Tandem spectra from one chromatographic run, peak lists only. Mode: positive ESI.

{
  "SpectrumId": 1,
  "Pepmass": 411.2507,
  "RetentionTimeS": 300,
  "ms2": [[107.084, 8], [109.100, 10], [174.985, 7], [193.101, 7], [195.113, 8], [221.108, 7], [224.167, 8], [229.049, 11], [242.039, 6], [255.064, 9], [257.042, 9], [259.132, 7], [263.183, 7], [284.131, 7], [285.104, 7], [289.102, 6], [317.197, 8], [320.654, 9], [340.881, 8], [351.158, 11], [367.037, 7], [372.873, 7], [373.202, 11], [393.281, 8], [409.162, 7], [409.267, 7], [409.696, 7], [411.254, 100]]
}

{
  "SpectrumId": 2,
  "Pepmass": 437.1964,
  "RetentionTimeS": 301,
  "ms2": [[83.087, 4], [89.063, 4], [90.976, 3], [123.117, 3], [127.073, 3], [131.084, 4], [159.122, 5], [191.091, 4], [199.150, 4], [200.018, 7], [249.102, 6], [277.217, 4], [279.120, 3], [285.105, 3], [291.088, 5], [303.116, 4], [303.160, 4], [312.355, 7], [360.039, 4], [371.169, 5], [389.005, 4], [396.189, 4], [402.347, 3], [413.129, 4], [435.240, 13], [435.276, 24], [435.328, 4], [437.192, 100]]
}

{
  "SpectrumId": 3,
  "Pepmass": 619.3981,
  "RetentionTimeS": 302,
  "ms2": [[143.982, 8], [183.102, 10], [198.997, 8], [228.032, 8], [233.079, 8], [245.072, 8], [250.738, 11], [254.050, 9], [254.929, 9], [259.134, 8], [288.931, 9], [305.165, 10], [307.163, 8], [313.279, 8], [327.256, 8], [337.103, 18], [371.225, 9], [414.149, 9], [429.204, 8], [430.732, 8], [456.255, 7], [467.240, 7], [482.208, 7], [540.992, 8], [557.105, 9], [561.317, 8], [617.363, 9], [619.399, 100]]
}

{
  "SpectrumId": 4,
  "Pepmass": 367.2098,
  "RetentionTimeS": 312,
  "ms2": [[112.967, 2], [117.091, 2], [123.080, 2], [149.139, 3], [200.150, 2], [243.025, 2], [244.100, 2], [267.099, 3], [271.136, 2], [290.970, 3], [321.004, 2], [345.088, 2], [365.135, 100], [365.190, 6], [365.238, 10], [367.206, 18]]
}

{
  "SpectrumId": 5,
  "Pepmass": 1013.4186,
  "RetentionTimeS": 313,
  "ms2": [[169.091, 9], [208.967, 8], [209.139, 10], [213.128, 9], [270.152, 8], [319.179, 9], [331.214, 8], [336.161, 8], [337.093, 7], [371.156, 7], [381.153, 10], [410.242, 10], [459.559, 8], [472.308, 9], [499.137, 7], [589.636, 8], [619.671, 9], [637.240, 8], [687.446, 7], [757.773, 8], [773.334, 7], [849.690, 8], [875.297, 11], [893.369, 17], [950.251, 11], [953.390, 17], [954.421, 14], [1013.410, 100]]
}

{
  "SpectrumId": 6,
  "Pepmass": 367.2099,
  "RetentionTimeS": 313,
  "ms2": [[80.946, 2], [99.041, 2], [151.115, 2], [157.013, 3], [209.779, 3], [225.170, 2], [246.122, 2], [257.150, 2], [275.198, 3], [315.123, 3], [349.126, 3], [349.215, 3], [364.266, 3], [364.740, 3], [365.135, 100], [365.190, 12]]
}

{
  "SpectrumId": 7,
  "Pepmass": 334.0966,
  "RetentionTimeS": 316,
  "ms2": [[105.034, 14], [149.060, 100], [150.064, 13], [197.011, 3], [215.023, 5], [334.098, 24]]
}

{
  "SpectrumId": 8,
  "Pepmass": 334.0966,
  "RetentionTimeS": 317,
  "ms2": [[105.034, 12], [149.060, 100], [150.064, 14], [179.001, 3], [197.010, 3], [215.022, 4], [334.097, 34]]
}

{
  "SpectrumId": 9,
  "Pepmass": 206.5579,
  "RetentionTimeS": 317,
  "ms2": [[105.006, 6], [105.034, 100], [106.036, 6], [111.020, 7], [117.001, 5], [132.976, 5], [150.986, 6], [161.072, 8], [165.001, 6], [165.087, 17], [165.110, 10], [166.999, 7], [179.005, 22], [180.983, 11], [186.052, 8], [195.051, 31], [197.011, 19], [198.016, 5], [204.055, 20]]
}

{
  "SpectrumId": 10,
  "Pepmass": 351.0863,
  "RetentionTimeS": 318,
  "ms2": [[105.031, 4], [125.046, 5], [139.074, 5], [149.060, 100], [150.069, 22], [152.918, 4], [159.077, 4], [179.005, 5], [197.012, 4], [207.069, 5], [216.028, 5], [251.167, 5], [258.084, 4], [270.063, 4], [273.186, 5], [275.134, 4], [278.105, 9], [285.069, 5], [295.146, 4], [314.205, 4], [340.160, 7], [349.195, 8], [349.236, 5], [351.087, 52]]
}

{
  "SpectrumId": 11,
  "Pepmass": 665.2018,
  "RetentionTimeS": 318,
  "ms2": [[149.061, 5], [209.117, 4], [215.065, 2], [337.105, 100], [338.107, 20], [339.111, 5], [339.265, 2], [349.202, 5], [351.061, 3], [351.121, 10], [352.086, 3], [352.128, 4], [353.077, 16], [354.075, 6], [354.421, 2], [366.167, 3], [373.230, 5], [389.120, 2], [407.231, 2], [502.272, 2], [503.406, 2], [506.284, 2], [509.704, 3], [578.873, 3], [585.100, 2], [593.335, 2], [627.129, 3], [650.738, 2]]
}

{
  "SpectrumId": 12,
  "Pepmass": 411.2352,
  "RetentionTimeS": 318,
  "ms2": [[109.087, 7], [113.093, 7], [119.083, 7], [149.061, 50], [167.149, 8], [175.152, 10], [185.096, 8], [185.129, 6], [201.152, 13], [212.096, 7], [229.044, 6], [232.898, 6], [245.140, 12], [257.034, 7], [311.243, 8], [336.175, 10], [349.214, 9], [351.092, 8], [357.290, 10], [361.093, 7], [361.131, 9], [371.189, 7], [394.988, 8], [395.322, 6], [399.910, 7], [409.002, 8], [409.157, 6], [411.238, 100]]
}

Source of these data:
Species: Homo sapiens
Mass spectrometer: maXis
This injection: material: feces
Title: Danone fermentation study
Tags: fecal, fermentation, fermented foods
MassIVE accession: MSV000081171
